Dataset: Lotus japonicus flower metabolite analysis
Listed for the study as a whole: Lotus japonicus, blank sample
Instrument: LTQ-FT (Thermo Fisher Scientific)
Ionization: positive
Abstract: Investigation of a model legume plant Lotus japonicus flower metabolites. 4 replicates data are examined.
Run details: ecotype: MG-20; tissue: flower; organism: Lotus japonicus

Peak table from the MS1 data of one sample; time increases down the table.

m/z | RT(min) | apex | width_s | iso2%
317.180 | 5.07 | 1.6e5 | 2 | -
280.993 | 5.20 | 2.0e5 | 11 | 13
294.264 | 5.26 | 3.0e5 | 9 | -
342.140 | 5.34 | 2.6e5 | 5 | -
287.162 | 5.40 | 3.9e5 | 5 | -
287.156 | 5.47 | 9.7e5 | 3 | -
287.157 | 5.57 | 8.3e5 | 5 | -
287.162 | 5.64 | 6.0e5 | 15 | -
378.982 | 5.74 | 4.9e5 | 5 | -
548.992 | 5.74 | 2.4e5 | 4 | -
341.026 | 5.75 | 5.9e5 | 4 | -
511.036 | 5.75 | 2.1e5 | 3 | -
265.114 | 5.80 | 5.5e5 | 4 | -
293.146 | 5.87 | 2.3e5 | 5 | -
258.110 | 5.92 | 2.5e5 | 6 | -
258.105 | 5.95 | 1.7e6 | 3 | -
564.214 | 6.11 | 1.8e5 | 7 | -
549.214 | 6.11 | 1.6e5 | 6 | -
204.085 | 6.18 | 3.2e5 | 3 | -
325.113 | 6.18 | 3.0e5 | 9 | -
490.177 | 6.24 | 3.2e5 | 11 | -
427.096 | 6.37 | 1.5e5 | 5 | -
370.171 | 6.44 | 2.2e5 | 5 | -
381.080 | 6.44 | 1.6e5 | 8 | 11
231.134 | 6.47 | 4.9e5 | 5 | -
364.270 | 6.47 | 3.4e5 | 11 | -
458.187 | 6.49 | 2.8e6 | 9 | 2
800.305 | 6.49 | 3.9e5 | 6 | 10
1142.422 | 6.50 | 2.5e5 | 7 | 15
1386.504 | 6.64 | 1.5e5 | 15 | 27
1044.385 | 6.67 | 2.7e5 | 15 | -
702.267 | 6.70 | 3.2e5 | 16 | -
504.193 | 6.70 | 2.1e5 | 8 | -
294.264 | 6.73 | 2.0e5 | 9 | -
252.216 | 6.75 | 1.6e5 | 3 | -
360.150 | 6.75 | 8.5e5 | 17 | 3
294.264 | 6.84 | 2.6e5 | 15 | -
294.264 | 7.10 | 2.0e5 | 7 | -
228.134 | 7.15 | 5.1e5 | 3 | -
205.118 | 7.16 | 2.2e5 | 4 | -
219.134 | 7.16 | 2.0e5 | 4 | -
201.123 | 7.21 | 1.7e5 | 4 | -
201.123 | 7.24 | 3.2e5 | 3 | -
201.123 | 7.28 | 3.4e5 | 3 | -
338.144 | 7.28 | 1.6e5 | 7 | -
401.239 | 7.30 | 3.1e5 | 8 | -
613.159 | 7.31 | 2.4e5 | 14 | -
366.285 | 7.31 | 2.1e5 | 14 | -
202.125 | 7.39 | 6.2e5 | 3 | -
228.133 | 7.51 | 3.3e5 | 3 | -
252.216 | 7.52 | 1.7e5 | 3 | -
201.124 | 7.58 | 2.1e6 | 3 | -
219.133 | 7.66 | 2.1e5 | 3 | -
252.217 | 7.66 | 1.9e5 | 3 | -
219.134 | 7.71 | 1.9e5 | 3 | -
224.186 | 7.72 | 3.1e5 | 3 | -
294.264 | 7.80 | 2.1e5 | 30 | -
212.114 | 7.86 | 1.7e5 | 3 | -
294.264 | 8.00 | 2.1e5 | 6 | -
224.186 | 8.05 | 3.0e5 | 3 | -
252.216 | 8.36 | 2.2e5 | 3 | -
294.264 | 8.36 | 1.9e5 | 15 | -
294.264 | 8.47 | 2.0e5 | 13 | -
252.216 | 8.65 | 1.8e5 | 3 | -
294.264 | 8.65 | 1.9e5 | 10 | -
201.126 | 8.67 | 6.1e5 | 3 | -
201.121 | 8.76 | 6.1e5 | 3 | -
294.264 | 8.87 | 1.9e5 | 13 | -
256.138 | 9.12 | 1.7e5 | 3 | -
294.264 | 9.12 | 2.0e5 | 10 | -
252.218 | 9.13 | 1.7e5 | 3 | -
252.217 | 9.44 | 1.8e5 | 2 | -
201.124 | 9.52 | 2.3e5 | 3 | -
249.206 | 9.60 | 2.3e5 | 2 | -
294.264 | 9.64 | 1.9e5 | 9 | -
201.123 | 9.70 | 2.8e5 | 3 | -
201.123 | 9.79 | 2.6e5 | 4 | -
401.239 | 9.79 | 1.9e5 | 4 | -
294.264 | 9.90 | 1.9e5 | 31 | -
210.061 | 10.22 | 1.6e6 | 3 | -
256.042 | 10.24 | 1.9e5 | 3 | -
207.158 | 10.44 | 1.7e5 | 4 | -
210.059 | 10.84 | 9.1e5 | 2 | -
210.062 | 10.91 | 1.2e6 | 2 | -
294.264 | 11.24 | 1.6e5 | 30 | -
242.152 | 11.34 | 1.8e5 | 3 | -
254.089 | 11.45 | 1.8e5 | 3 | -
249.205 | 11.58 | 2.4e5 | 2 | -
294.264 | 11.59 | 1.7e5 | 9 | -
613.149 | 11.76 | 4.0e5 | 3 | -
627.163 | 11.79 | 1.6e5 | 2 | -
295.114 | 11.81 | 4.4e5 | 8 | -
613.160 | 11.81 | 3.8e5 | 6 | -
627.161 | 11.86 | 2.1e5 | 3 | -
279.155 | 11.95 | 1.1e6 | 6 | -
627.158 | 11.96 | 3.2e5 | 3 | -
627.167 | 12.01 | 5.2e5 | 3 | -
295.114 | 12.04 | 6.7e5 | 8 | -
317.096 | 12.04 | 3.2e5 | 25 | -
627.175 | 12.04 | 2.8e5 | 27 | -
480.114 | 12.04 | 1.6e5 | 25 | -
279.155 | 12.13 | 3.7e6 | 7 | 1
249.204 | 12.15 | 2.1e5 | 3 | -
380.301 | 12.19 | 2.4e5 | 12 | -
370.171 | 12.19 | 1.5e5 | 6 | -
627.158 | 12.21 | 2.2e5 | 4 | -
314.091 | 12.25 | 1.6e5 | 3 | -
314.090 | 12.34 | 2.2e5 | 3 | -
232.135 | 12.38 | 1.6e5 | 3 | -
664.230 | 12.38 | 1.8e5 | 14 | -
627.158 | 12.50 | 3.6e5 | 3 | -
627.176 | 12.51 | 4.7e5 | 5 | 15
314.090 | 12.53 | 8.5e5 | 3 | -
627.157 | 12.54 | 2.8e5 | 3 | -
249.205 | 12.65 | 2.2e5 | 3 | -
780.315 | 12.65 | 4.1e5 | 7 | 8
778.299 | 12.65 | 2.0e5 | 6 | 12
380.301 | 12.67 | 2.4e5 | 10 | -
384.223 | 12.70 | 7.5e5 | 7 | -
314.091 | 12.71 | 1.5e5 | 3 | -
382.207 | 12.72 | 4.4e5 | 10 | 11
434.202 | 12.75 | 4.4e5 | 6 | -
432.187 | 12.78 | 3.7e5 | 6 | -
268.140 | 12.79 | 8.0e5 | 3 | -
830.294 | 12.79 | 2.4e5 | 17 | 11
268.104 | 12.82 | 8.0e5 | 4 | -
268.104 | 12.85 | 1.6e6 | 3 | -
916.316 | 12.85 | 2.5e5 | 5 | 12
249.205 | 12.88 | 2.5e5 | 3 | -
268.102 | 12.99 | 1.1e6 | 3 | -
641.173 | 13.00 | 1.2e6 | 3 | -
294.264 | 13.01 | 1.6e5 | 24 | -
268.106 | 13.03 | 5.8e5 | 3 | -
642.177 | 13.06 | 4.5e5 | 3 | -
641.174 | 13.11 | 1.7e6 | 5 | 14
641.191 | 13.14 | 1.8e6 | 12 | -
321.099 | 13.14 | 5.9e5 | 14 | -
642.195 | 13.17 | 3.9e5 | 16 | -
642.175 | 13.20 | 2.3e5 | 3 | -
270.155 | 13.30 | 2.1e5 | 6 | -
284.099 | 13.31 | 1.9e5 | 6 | -
271.189 | 13.32 | 2.5e5 | 3 | -
224.188 | 13.51 | 3.3e5 | 3 | -
294.264 | 13.51 | 1.6e5 | 22 | -
295.150 | 13.82 | 6.9e5 | 3 | -
294.264 | 13.91 | 1.8e5 | 24 | -
294.264 | 13.97 | 1.8e5 | 16 | -
249.206 | 13.99 | 2.4e5 | 3 | -
265.138 | 14.19 | 4.9e5 | 3 | -
286.128 | 14.19 | 1.7e5 | 4 | -
231.133 | 14.25 | 5.0e5 | 3 | -
495.218 | 14.27 | 5.4e5 | 8 | -
270.097 | 14.28 | 5.4e5 | 3 | -
265.139 | 14.28 | 7.0e5 | 5 | -
512.245 | 14.28 | 1.9e5 | 9 | -
265.137 | 14.30 | 3.3e6 | 3 | -
637.745 | 14.31 | 2.0e5 | 10 | -
483.243 | 14.36 | 4.5e5 | 7 | -
270.095 | 14.42 | 1.9e5 | 3 | -
294.264 | 14.53 | 1.7e5 | 13 | -
224.077 | 14.82 | 5.3e5 | 3 | -
289.092 | 15.05 | 2.4e5 | 6 | -
284.110 | 15.13 | 2.3e5 | 3 | -
279.155 | 15.13 | 3.9e5 | 8 | -
540.276 | 15.13 | 1.8e5 | 5 | -
240.181 | 15.16 | 2.1e5 | 8 | -
439.192 | 15.17 | 6.5e5 | 9 | -
217.107 | 15.19 | 4.7e5 | 3 | -
427.207 | 15.28 | 2.1e5 | 5 | -
587.245 | 15.28 | 1.8e5 | 5 | -
485.213 | 15.30 | 3.7e5 | 6 | -
207.113 | 15.36 | 2.9e5 | 5 | -
425.192 | 15.37 | 1.9e6 | 8 | 1
444.223 | 15.37 | 3.0e5 | 7 | -
414.285 | 15.37 | 2.6e5 | 13 | -
294.265 | 15.41 | 1.8e5 | 3 | -
360.202 | 15.42 | 4.3e5 | 11 | -
545.234 | 15.45 | 2.8e5 | 7 | -
589.260 | 15.45 | 2.5e5 | 8 | -
427.207 | 15.54 | 5.1e5 | 9 | -
279.155 | 15.61 | 1.9e5 | 6 | -
425.192 | 15.63 | 3.6e5 | 8 | -
277.139 | 15.66 | 1.7e6 | 4 | -
240.180 | 15.69 | 2.4e5 | 3 | -
305.171 | 15.69 | 1.6e5 | 5 | -
277.139 | 15.70 | 2.4e6 | 3 | -
541.201 | 15.70 | 3.2e5 | 15 | -
520.222 | 15.72 | 2.6e5 | 13 | -
536.245 | 15.73 | 1.7e6 | 14 | -
278.143 | 15.73 | 3.1e5 | 13 | -
282.095 | 15.76 | 2.2e5 | 16 | -
279.142 | 15.79 | 3.3e5 | 3 | -
519.219 | 15.79 | 1.0e6 | 13 | -
277.136 | 15.82 | 1.9e5 | 4 | -
298.069 | 15.84 | 1.6e5 | 6 | -
279.144 | 15.88 | 1.8e5 | 3 | -
277.139 | 16.02 | 2.3e6 | 4 | -
541.200 | 16.04 | 3.0e5 | 22 | -
538.192 | 16.04 | 1.9e5 | 22 | -
441.208 | 16.06 | 3.1e5 | 5 | -
536.245 | 16.07 | 1.6e6 | 18 | -
260.112 | 16.08 | 5.6e6 | 3 | -
519.218 | 16.13 | 5.4e6 | 12 | -
305.171 | 16.13 | 2.7e5 | 8 | -
422.165 | 16.13 | 1.9e5 | 8 | -
282.096 | 16.14 | 9.3e5 | 3 | -
537.248 | 16.14 | 4.1e5 | 17 | -
261.116 | 16.17 | 8.5e5 | 3 | -
301.139 | 16.17 | 2.2e5 | 13 | -
249.206 | 16.18 | 2.3e5 | 3 | -
278.143 | 16.23 | 3.9e5 | 4 | -
277.136 | 16.23 | 2.7e5 | 6 | -
441.208 | 16.43 | 1.9e5 | 7 | -
455.187 | 16.50 | 1.6e5 | 9 | -
240.183 | 16.53 | 3.7e5 | 3 | -
282.093 | 16.55 | 1.9e5 | 3 | -
260.112 | 16.58 | 5.6e5 | 2 | -
284.200 | 16.64 | 5.4e5 | 3 | -
284.207 | 16.66 | 3.3e5 | 3 | -
439.192 | 16.73 | 1.7e5 | 8 | -
284.207 | 16.76 | 7.8e5 | 6 | -
256.175 | 16.78 | 4.6e5 | 11 | -
249.205 | 16.84 | 2.4e5 | 3 | -
256.175 | 16.90 | 4.1e5 | 6 | -
239.149 | 16.94 | 1.6e5 | 4 | -
294.263 | 16.99 | 1.7e5 | 2 | -
789.209 | 17.03 | 3.5e5 | 7 | 8
239.150 | 17.05 | 6.0e5 | 3 | -
240.183 | 17.06 | 3.4e5 | 3 | -
261.114 | 17.08 | 3.6e5 | 4 | -
284.207 | 17.14 | 3.4e5 | 27 | -
380.191 | 17.14 | 3.1e5 | 6 | -
285.210 | 17.20 | 1.7e5 | 3 | -
239.150 | 17.21 | 2.9e5 | 3 | -
435.140 | 17.22 | 1.9e5 | 7 | -
409.182 | 17.28 | 3.3e5 | 7 | -
625.151 | 17.29 | 2.7e5 | 6 | -
260.112 | 17.31 | 3.7e5 | 3 | -
260.114 | 17.37 | 3.3e5 | 5 | -
239.148 | 17.37 | 2.6e5 | 3 | -
277.139 | 17.40 | 2.4e5 | 3 | -
260.112 | 17.44 | 3.1e5 | 3 | -
294.264 | 17.46 | 1.5e5 | 13 | -
474.173 | 17.49 | 3.2e5 | 7 | -
625.151 | 17.49 | 1.5e5 | 6 | -
239.147 | 17.60 | 2.0e5 | 3 | -
277.139 | 17.60 | 1.7e5 | 2 | -
360.238 | 17.61 | 3.1e5 | 6 | -
370.295 | 17.61 | 2.6e5 | 6 | -
298.097 | 17.64 | 4.4e5 | 6 | -
382.208 | 17.64 | 3.1e5 | 5 | -
784.152 | 17.64 | 2.1e5 | 7 | -
249.205 | 17.66 | 2.2e5 | 3 | -
773.215 | 17.66 | 5.7e5 | 6 | 10
441.208 | 17.66 | 2.7e5 | 10 | -
411.197 | 17.67 | 1.5e6 | 6 | -
804.361 | 17.67 | 2.0e5 | 5 | -
834.373 | 17.67 | 1.8e5 | 5 | -
279.151 | 17.69 | 3.8e6 | 3 | -
383.218 | 17.70 | 3.7e5 | 9 | -
284.111 | 17.70 | 1.8e5 | 5 | -
416.153 | 17.72 | 4.0e5 | 6 | -
279.155 | 17.73 | 2.1e6 | 6 | -
523.250 | 17.76 | 9.6e6 | 10 | -
424.182 | 17.76 | 4.2e5 | 10 | -
260.114 | 17.81 | 3.9e5 | 3 | -
524.253 | 17.81 | 2.2e6 | 10 | 2
523.240 | 17.81 | 6.7e5 | 10 | -
303.155 | 17.81 | 4.9e5 | 11 | -
307.186 | 17.81 | 2.0e5 | 13 | -
279.155 | 17.82 | 2.3e6 | 7 | -
540.277 | 17.82 | 9.6e5 | 14 | -
280.159 | 17.84 | 7.6e5 | 3 | -
672.785 | 17.84 | 2.3e5 | 19 | -
545.232 | 17.84 | 2.1e5 | 18 | -
284.111 | 17.88 | 2.3e5 | 14 | -
803.346 | 17.90 | 1.7e5 | 18 | -
260.113 | 17.91 | 4.4e5 | 3 | -
798.167 | 17.93 | 2.0e5 | 6 | -
260.113 | 18.00 | 4.5e5 | 3 | -
300.202 | 18.10 | 1.4e6 | 13 | -
328.233 | 18.10 | 1.0e6 | 14 | -
305.157 | 18.10 | 2.1e5 | 14 | -
441.208 | 18.11 | 3.1e5 | 9 | -
283.175 | 18.11 | 2.8e5 | 12 | -
301.141 | 18.23 | 5.6e5 | 3 | -
595.166 | 18.26 | 2.9e5 | 34 | -
239.149 | 18.27 | 2.1e5 | 3 | -
613.176 | 18.29 | 1.6e5 | 27 | -
284.180 | 18.30 | 5.6e5 | 3 | -
305.171 | 18.43 | 2.7e5 | 3 | -
301.205 | 18.43 | 2.1e5 | 3 | -
284.202 | 18.46 | 5.5e5 | 4 | -
305.155 | 18.46 | 3.9e5 | 3 | -
300.199 | 18.50 | 9.2e5 | 3 | -
305.170 | 18.50 | 1.8e5 | 3 | -
608.161 | 18.54 | 7.3e5 | 7 | 15
277.140 | 18.56 | 1.9e5 | 3 | -
305.157 | 18.59 | 2.4e5 | 2 | -
328.233 | 18.61 | 4.6e5 | 10 | -
301.137 | 18.61 | 1.7e5 | 3 | -
328.226 | 18.62 | 4.6e5 | 4 | -
609.164 | 18.68 | 1.6e5 | 5 | -
205.097 | 18.70 | 5.4e5 | 5 | -
279.153 | 18.71 | 1.9e5 | 3 | -
409.187 | 18.73 | 3.3e5 | 7 | -
205.097 | 18.75 | 7.1e5 | 4 | -
786.166 | 18.75 | 3.4e5 | 7 | -
993.298 | 18.76 | 2.0e5 | 6 | -
305.159 | 18.79 | 2.7e5 | 3 | -
206.100 | 18.80 | 1.3e6 | 4 | -
277.139 | 18.80 | 2.0e5 | 3 | -
569.234 | 18.84 | 2.1e5 | 6 | -
205.097 | 18.85 | 3.6e6 | 3 | -
279.157 | 18.85 | 2.4e5 | 3 | -
284.207 | 18.87 | 3.6e5 | 3 | -
260.111 | 18.90 | 3.4e5 | 3 | -
627.156 | 18.90 | 1.9e5 | 6 | -
786.143 | 18.93 | 3.2e5 | 3 | -
786.166 | 18.93 | 2.8e5 | 6 | 17
277.141 | 18.96 | 1.8e5 | 3 | -
305.171 | 18.99 | 2.1e5 | 3 | -
800.182 | 19.02 | 2.0e5 | 6 | -
372.254 | 19.05 | 7.3e5 | 3 | -
284.206 | 19.09 | 2.5e5 | 3 | -
344.228 | 19.11 | 2.0e6 | 10 | 2
327.201 | 19.11 | 2.9e5 | 7 | -
349.183 | 19.11 | 2.5e5 | 10 | -
372.260 | 19.14 | 1.6e6 | 8 | -
328.162 | 19.15 | 6.4e5 | 3 | -
363.140 | 19.17 | 1.7e5 | 9 | -
249.207 | 19.18 | 2.3e5 | 2 | -
256.175 | 19.24 | 3.0e5 | 3 | -
294.264 | 19.32 | 2.0e5 | 11 | -
795.197 | 19.34 | 1.8e5 | 14 | -
240.179 | 19.40 | 1.9e5 | 3 | -
773.214 | 19.40 | 3.7e6 | 13 | 10
349.158 | 19.44 | 1.7e5 | 2 | -
675.204 | 19.46 | 1.8e5 | 10 | -
328.233 | 19.47 | 3.4e5 | 3 | -
240.182 | 19.47 | 2.0e5 | 3 | -
328.162 | 19.49 | 3.1e5 | 3 | -
349.161 | 19.50 | 3.5e5 | 3 | -
240.179 | 19.52 | 1.7e5 | 3 | -
595.166 | 19.52 | 2.7e5 | 36 | -
902.257 | 19.69 | 1.6e5 | 7 | 13
363.140 | 19.72 | 4.8e5 | 9 | -
284.207 | 19.75 | 3.1e5 | 3 | -
406.156 | 19.82 | 2.6e5 | 5 | -
845.236 | 19.82 | 4.9e5 | 9 | 12
344.228 | 19.84 | 3.9e5 | 3 | -
305.159 | 19.84 | 1.5e5 | 3 | -
256.174 | 19.87 | 3.7e5 | 3 | -
416.283 | 19.90 | 2.0e5 | 2 | -
611.161 | 19.90 | 4.8e5 | 6 | -
300.200 | 19.94 | 4.4e5 | 3 | -
393.210 | 19.96 | 2.1e5 | 8 | -
416.281 | 19.97 | 7.8e5 | 3 | -
389.258 | 19.97 | 7.3e5 | 3 | -
260.114 | 19.97 | 2.6e5 | 3 | -
388.254 | 19.98 | 1.5e6 | 9 | -
416.286 | 19.98 | 5.5e5 | 9 | -
371.228 | 19.98 | 1.8e5 | 8 | -
300.201 | 20.00 | 4.7e5 | 3 | -
380.195 | 20.00 | 2.2e5 | 4 | -
779.202 | 20.01 | 1.6e5 | 9 | -
388.268 | 20.02 | 3.9e6 | 3 | -
284.207 | 20.02 | 3.0e5 | 3 | -
372.186 | 20.06 | 6.7e5 | 10 | -
294.264 | 20.07 | 1.5e5 | 39 | -
757.219 | 20.08 | 5.3e6 | 15 | 9
757.903 | 20.11 | 1.9e6 | 6 | -
240.179 | 20.11 | 1.8e5 | 3 | -
388.245 | 20.14 | 5.2e5 | 5 | -
406.205 | 20.15 | 2.2e5 | 3 | -
363.140 | 20.16 | 1.1e6 | 11 | -
346.113 | 20.16 | 4.6e5 | 10 | -
400.218 | 20.16 | 2.1e5 | 11 | -
708.247 | 20.17 | 2.1e5 | 7 | -
1119.355 | 20.17 | 1.9e5 | 10 | 23
294.264 | 20.18 | 2.0e5 | 8 | -
377.142 | 20.19 | 1.6e5 | 13 | -
364.143 | 20.19 | 1.5e5 | 10 | -
406.207 | 20.25 | 2.2e5 | 7 | -
743.204 | 20.25 | 2.1e5 | 6 | -
260.113 | 20.28 | 2.5e5 | 3 | -
406.165 | 20.29 | 6.1e5 | 7 | -
256.174 | 20.29 | 3.3e5 | 5 | -
407.212 | 20.31 | 1.6e5 | 3 | -
381.133 | 20.31 | 1.9e5 | 8 | -
578.115 | 20.32 | 2.2e5 | 10 | -
903.289 | 20.38 | 3.4e5 | 6 | 11
886.263 | 20.40 | 7.1e5 | 7 | 12
908.245 | 20.40 | 2.2e5 | 7 | 11
328.232 | 20.44 | 2.2e5 | 3 | -
207.160 | 20.44 | 1.5e5 | 4 | -
261.087 | 20.45 | 1.8e5 | 4 | -
544.297 | 20.56 | 3.4e5 | 6 | -
284.208 | 20.58 | 3.0e5 | 3 | -
388.253 | 20.58 | 1.5e5 | 4 | -
